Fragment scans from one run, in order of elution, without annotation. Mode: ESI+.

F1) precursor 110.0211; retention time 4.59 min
78.000 79
86.010 16
87.006 100
88.022 19
89.009 15
95.032 13
96.011 45
97.012 11
98.014 30
99.012 35
99.949 10

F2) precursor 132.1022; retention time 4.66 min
86.081 9
86.100 28
113.964 10
129.025 15
132.104 100

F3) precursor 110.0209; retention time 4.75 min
78.001 17
86.007 16
87.004 100
95.028 12
96.010 51
99.013 81
107.029 13

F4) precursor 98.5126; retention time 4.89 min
86.008 22
87.005 100
95.010 19
96.009 27
96.994 19

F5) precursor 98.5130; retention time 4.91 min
87.005 100
96.009 66

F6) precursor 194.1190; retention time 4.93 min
128.989 11
131.003 10
135.043 18
145.017 13
152.940 4
154.929 9
170.069 9
173.132 5
174.081 14
177.107 7
188.975 7
194.116 100

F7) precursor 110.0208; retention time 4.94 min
78.002 18
87.004 100
89.003 20
96.010 44
96.912 9
98.018 20
98.975 18
99.012 28
105.016 20
107.014 28

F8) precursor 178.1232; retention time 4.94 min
98.980 12
100.993 9
109.058 9
113.953 12
119.050 20
135.927 7
141.000 11
149.012 12
150.030 12
158.995 10
159.117 10
166.040 10
167.003 8
171.811 13
174.076 10
176.050 8
178.126 100

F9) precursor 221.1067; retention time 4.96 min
96.992 6
100.999 12
119.036 10
119.051 8
156.142 12
159.012 7
166.980 6
171.064 8
176.028 9
192.948 8
193.075 14
193.118 7
194.088 18
197.011 9
197.990 8
207.030 6
207.095 8
210.999 8
211.130 100
212.096 26
215.021 7
221.105 50

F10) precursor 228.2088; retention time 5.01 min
84.961 9
98.977 42
116.984 8
125.989 16
140.002 100
143.014 11
143.993 22
145.002 11
148.072 10
157.992 17
158.014 42
162.990 23
174.006 13
177.034 8
180.993 9
184.032 21
187.977 10
194.075 9
204.028 8
209.155 8
219.057 11
228.206 13

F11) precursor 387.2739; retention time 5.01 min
134.959 11
177.026 7
178.120 15
194.949 7
205.103 13
205.131 100
206.134 8
207.036 7
231.056 8
235.938 10
238.912 7
251.037 7
265.909 7
278.977 8
287.952 9
300.006 9
312.924 8
325.024 8
326.888 9
328.973 11
330.018 10
359.944 10

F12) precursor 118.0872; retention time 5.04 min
76.928 6
98.976 17
118.088 100

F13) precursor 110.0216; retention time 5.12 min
78.000 21
87.006 100
95.007 33
97.002 22
99.013 85
99.947 34
105.015 14
107.019 32

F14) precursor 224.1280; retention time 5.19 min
97.965 12
163.951 6
164.029 9
165.051 8
174.986 6
178.095 9
178.970 12
182.969 12
194.082 12
199.999 13
200.100 10
200.969 8
201.046 17
202.238 7
203.221 8
224.127 100

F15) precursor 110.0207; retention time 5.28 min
77.998 50
87.004 100
90.007 28
91.051 20
96.010 73
98.013 59
110.019 31

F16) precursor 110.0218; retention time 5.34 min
77.002 29
87.005 97
96.011 100
99.015 81
100.028 27
107.015 28
110.021 16

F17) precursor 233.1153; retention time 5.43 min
133.998 9
174.080 13
175.016 8
176.977 12
186.108 6
191.985 7
193.006 8
196.064 7
208.958 7
211.980 6
233.116 100

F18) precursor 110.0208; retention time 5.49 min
87.005 100
96.012 56
99.014 45
99.948 10
100.032 7

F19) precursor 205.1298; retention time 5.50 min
97.014 12
102.972 11
124.967 12
127.095 8
132.090 14
132.955 11
141.002 7
145.089 10
163.115 13
165.006 7
173.072 11
177.027 13
178.128 8
181.001 9
181.127 13
181.998 19
183.020 12
187.114 18
187.913 14
188.114 10
189.091 12
205.131 100

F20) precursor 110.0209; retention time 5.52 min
77.998 46
87.005 100
88.021 20
96.011 46

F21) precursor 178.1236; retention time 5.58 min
119.045 10
120.966 6
131.050 10
133.041 7
146.068 14
154.973 11
164.986 8
166.057 10
178.125 100

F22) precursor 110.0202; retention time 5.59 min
77.998 27
81.938 10
86.006 12
86.031 19
87.005 100
89.011 13
96.007 20
98.014 14
104.037 15
110.021 12

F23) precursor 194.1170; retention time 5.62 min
98.964 9
109.100 15
110.910 10
117.067 7
118.076 8
135.018 4
135.046 36
135.086 17
136.089 12
152.965 8
163.118 8
167.973 11
172.991 9
177.096 8
178.019 12
180.911 8
183.016 12
191.060 10
194.119 100

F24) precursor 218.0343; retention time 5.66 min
95.019 90
98.960 68
98.975 90
115.999 90
123.116 52
132.957 74
134.963 81
135.005 74
149.972 94
158.018 74
159.005 81
161.992 90
177.000 74
177.027 90
193.997 65
194.993 100
195.014 58
195.916 84
196.072 74

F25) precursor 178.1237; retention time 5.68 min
91.058 14
92.063 10
98.978 6
100.988 5
119.049 27
128.985 8
134.996 9
137.075 10
156.005 12
158.967 13
159.082 13
165.008 9
166.999 11
175.109 14
178.125 100

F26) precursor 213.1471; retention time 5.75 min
84.959 7
89.061 9
132.959 11
136.121 5
139.019 3
143.996 5
157.009 6
161.099 7
162.929 4
167.016 5
170.946 12
172.961 16
173.958 11
183.018 8
188.969 4
191.972 8
191.999 4
194.971 4
195.027 6
195.144 4
206.124 6
213.146 100

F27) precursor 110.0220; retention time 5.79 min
77.997 33
81.024 15
87.003 100
88.025 18
96.009 23
97.013 17
108.019 21

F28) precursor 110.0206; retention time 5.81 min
87.004 100
90.007 24
91.021 19
95.994 19
96.012 28
98.013 18
99.013 69
107.024 24

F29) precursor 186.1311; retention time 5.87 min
75.028 20
98.974 20
103.059 13
113.010 18
125.986 18
127.095 37
135.000 19
140.001 31
143.994 13
145.106 16
146.016 26
158.012 30
159.023 15
162.036 13
163.011 13
163.115 100
164.037 12
167.142 24
180.020 21
181.032 21
181.129 16
186.128 47

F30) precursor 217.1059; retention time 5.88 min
95.017 7
98.977 20
113.027 10
115.965 7
128.083 11
128.982 7
133.067 11
133.932 6
134.963 12
151.972 9
174.966 9
174.994 17
176.030 10
179.082 10
184.072 10
189.061 16
189.827 6
191.989 16
193.023 9
194.986 10
207.021 8
217.104 100

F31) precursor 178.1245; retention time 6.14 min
119.050 33
127.125 6
134.938 9
134.996 10
137.035 8
140.829 5
149.136 10
155.026 7
157.012 11
166.042 10
168.025 12
168.917 7
172.942 9
178.124 100

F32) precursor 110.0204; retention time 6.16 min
77.003 12
77.998 23
87.006 100
88.023 11
91.972 8
97.006 13
99.015 40
100.034 14

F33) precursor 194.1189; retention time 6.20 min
102.971 7
107.052 7
109.988 5
124.089 7
127.050 7
135.044 44
149.980 9
151.953 5
152.082 7
152.996 9
153.014 8
154.937 7
159.016 9
171.004 9
171.035 9
171.941 8
171.987 7
172.024 8
177.020 13
188.969 6
194.119 100

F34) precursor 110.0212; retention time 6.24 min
77.003 36
77.998 26
87.007 100
90.946 28
94.991 35
96.006 76
98.013 38
99.011 27
107.027 47

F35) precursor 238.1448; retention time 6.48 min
115.035 3
129.068 4
136.115 4
137.094 5
140.004 3
148.075 3
150.976 3
155.975 5
174.981 4
178.122 43
179.123 14
194.975 6
196.130 4
205.008 3
207.020 3
219.081 3
228.048 4
228.939 3
232.977 3
235.004 4
235.108 3
238.145 100

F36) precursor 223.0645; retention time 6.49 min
99.980 13
135.051 18
138.908 14
140.957 26
145.064 13
154.993 17
158.970 11
169.033 15
180.983 17
181.032 10
194.017 20
199.027 19
199.069 12
200.968 14
207.007 20
207.035 21
207.129 10
208.037 10
209.015 22
210.989 11
221.021 17
223.062 100

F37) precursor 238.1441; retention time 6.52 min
116.986 4
126.058 5
133.087 4
136.115 5
137.097 3
149.017 6
163.101 4
173.030 5
174.944 4
176.014 3
178.124 43
178.913 4
179.036 5
179.127 6
190.948 4
192.069 5
193.078 4
196.988 9
197.983 7
203.024 5
214.981 4
238.146 100

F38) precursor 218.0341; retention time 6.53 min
84.950 79
91.054 31
128.988 100
131.007 57
144.095 35
147.001 40
147.015 60
152.002 40
158.960 31
174.951 50
177.013 53
177.027 83
177.951 36
184.919 35
187.085 40
192.051 47
193.022 41
193.919 53
195.011 36
196.227 33
211.977 36
212.991 79

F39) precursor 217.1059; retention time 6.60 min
74.928 7
98.979 6
98.987 8
111.046 9
132.962 9
142.959 9
143.956 7
156.035 10
159.944 12
173.945 9
174.959 8
174.985 10
181.010 12
186.033 9
189.118 8
193.020 14
193.971 6
194.006 8
199.067 7
213.073 10
215.099 7
217.107 100

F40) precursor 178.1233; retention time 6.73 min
98.975 18
116.975 5
119.047 18
120.038 6
136.954 8
140.025 7
153.983 5
154.085 8
158.999 9
178.124 100

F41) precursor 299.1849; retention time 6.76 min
82.943 7
99.993 12
119.049 10
177.028 9
182.996 9
189.072 9
194.986 6
211.027 10
211.991 11
236.999 7
244.926 7
249.017 12
253.007 8
253.031 8
256.961 9
262.229 7
275.222 8
280.224 6
283.181 10
295.090 7
297.238 10
299.182 100

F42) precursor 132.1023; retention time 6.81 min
86.098 100
97.990 5
98.009 10
120.057 10
132.104 78

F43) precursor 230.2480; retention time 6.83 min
76.040 11
97.992 7
117.959 4
124.093 7
127.904 9
128.950 8
129.933 8
161.004 7
162.044 13
168.004 8
178.104 4
186.076 19
198.012 12
201.022 8
202.012 6
207.016 7
212.241 8
230.249 100

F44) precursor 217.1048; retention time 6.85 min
80.949 5
88.952 6
98.974 6
134.955 9
134.991 5
149.011 6
157.002 10
157.059 10
158.011 5
159.020 5
163.023 10
169.091 7
172.139 4
176.100 7
177.004 8
192.962 5
193.953 5
204.020 7
217.103 100

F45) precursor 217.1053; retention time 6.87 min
91.051 9
98.974 8
115.958 13
132.968 10
135.964 11
140.002 23
147.015 10
148.996 11
151.984 11
155.989 15
156.061 8
173.978 9
175.959 17
184.998 9
199.074 9
204.018 15
205.064 13
209.017 8
210.986 13
211.004 16
217.105 100

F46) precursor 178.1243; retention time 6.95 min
99.093 9
110.985 13
116.977 7
119.048 9
132.017 9
132.084 10
134.061 18
137.953 6
147.066 10
149.017 7
160.989 7
165.012 15
175.026 7
178.123 100

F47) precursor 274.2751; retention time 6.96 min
79.096 9
103.035 8
117.075 8
150.968 5
156.002 8
156.094 6
161.016 5
178.976 9
179.111 5
180.996 9
206.976 6
217.070 6
227.103 5
229.986 7
232.951 8
233.988 9
254.248 12
255.256 12
256.267 8
263.149 8
265.989 6
274.277 100

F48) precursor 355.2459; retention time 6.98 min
146.990 11
156.980 6
175.142 10
213.014 7
238.992 13
243.092 7
253.098 7
261.091 7
262.091 11
263.943 9
269.078 8
273.062 8
279.100 6
288.009 7
295.086 6
295.114 7
305.271 7
311.999 11
331.315 9
335.164 14
353.224 7
355.249 100

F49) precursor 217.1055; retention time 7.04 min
87.022 14
98.973 12
102.990 14
105.069 14
129.070 9
140.006 14
151.935 6
155.965 11
158.014 10
165.039 12
170.986 15
175.915 23
177.008 6
193.013 22
194.958 9
197.048 8
198.985 7
213.007 11
217.103 100

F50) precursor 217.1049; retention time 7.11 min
98.976 6
116.998 7
132.950 5
135.965 9
136.110 8
138.071 6
139.001 7
151.968 5
152.969 7
153.933 8
157.004 7
158.012 9
167.970 6
174.010 8
174.975 10
185.214 7
192.964 6
193.025 14
195.085 6
204.791 8
212.998 5
217.104 100

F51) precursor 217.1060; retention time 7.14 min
92.897 9
97.992 11
141.955 8
151.939 8
154.018 15
159.006 15
161.068 5
167.031 13
173.996 10
174.954 9
192.963 13
193.026 12
194.027 8
217.104 100

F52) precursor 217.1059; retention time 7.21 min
97.993 9
98.974 6
116.868 6
133.932 10
135.930 11
142.963 9
157.033 14
174.997 8
177.123 6
178.102 11
180.987 9
186.988 8
192.980 7
193.989 11
194.981 8
205.141 6
209.933 6
217.107 100

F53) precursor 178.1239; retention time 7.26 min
91.056 9
97.996 19
119.049 38
135.004 8
137.003 9
149.015 4
154.985 6
156.044 11
162.913 6
169.823 6
171.029 10
178.123 100

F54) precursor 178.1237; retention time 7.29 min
98.973 9
119.051 26
131.003 8
149.010 5
149.973 8
150.072 8
154.038 7
154.972 6
157.085 5
178.124 100

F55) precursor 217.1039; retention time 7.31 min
126.028 9
132.004 7
133.965 8
136.956 9
143.078 9
149.960 7
150.072 7
151.937 6
165.007 12
165.986 9
166.020 14
176.072 9
177.016 7
180.005 8
181.158 7
194.920 6
195.010 6
195.116 8
212.007 7
213.974 9
214.023 8
217.104 100

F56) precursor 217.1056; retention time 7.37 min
82.942 9
97.065 14
97.990 14
122.019 10
133.928 10
135.923 19
150.976 10
158.012 9
174.976 7
174.989 9
176.985 10
184.965 13
189.094 11
189.126 16
191.083 10
192.971 9
193.802 9
193.862 7
193.927 10
212.997 10
215.262 9
217.104 100

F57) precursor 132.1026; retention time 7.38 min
86.097 56
108.955 4
112.021 6
113.963 4
120.022 7
121.033 4
121.960 3
132.103 100

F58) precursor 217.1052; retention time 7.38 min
91.061 14
98.977 9
121.107 14
131.979 11
133.931 8
135.930 7
146.993 10
150.966 10
154.984 11
161.103 11
170.987 10
174.960 19
175.987 8
176.953 22
176.975 27
182.073 14
193.024 9
194.984 11
195.018 17
196.991 8
205.040 11
217.106 100

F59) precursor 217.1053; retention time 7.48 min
98.973 8
130.975 7
133.929 10
134.929 12
134.964 9
135.923 15
139.999 11
151.945 7
152.973 8
156.885 9
156.982 8
167.004 13
169.863 9
174.975 13
176.024 10
176.976 21
188.039 9
189.065 9
192.996 14
194.961 8
210.980 8
217.105 100

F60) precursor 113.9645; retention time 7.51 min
85.993 12
90.945 7
100.942 5
101.934 8
113.965 100

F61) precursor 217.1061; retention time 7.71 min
131.003 13
131.975 9
133.929 6
135.925 11
140.000 11
151.938 7
154.132 6
167.965 9
175.033 11
184.165 8
192.975 7
193.995 5
194.010 6
194.081 9
194.991 6
199.162 6
200.070 6
201.018 6
204.100 10
210.915 16
212.994 6
217.104 100

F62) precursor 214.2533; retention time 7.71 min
90.947 6
118.992 6
131.031 9
131.925 6
132.065 7
133.931 7
136.040 6
151.936 6
152.978 5
156.979 7
167.020 5
168.981 5
172.956 6
173.957 8
174.955 7
189.947 8
190.014 7
190.964 10
191.975 12
192.909 7
196.127 6
214.255 100

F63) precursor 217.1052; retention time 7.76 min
91.055 8
98.976 8
106.038 10
132.968 13
133.926 11
133.970 9
135.919 7
149.020 9
151.939 7
151.977 10
155.907 11
155.973 13
158.008 8
169.986 7
170.046 10
174.900 17
183.004 12
192.998 7
193.018 13
193.968 9
194.984 6
217.107 100

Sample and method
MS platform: maXis
Sample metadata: run type: blank
Title: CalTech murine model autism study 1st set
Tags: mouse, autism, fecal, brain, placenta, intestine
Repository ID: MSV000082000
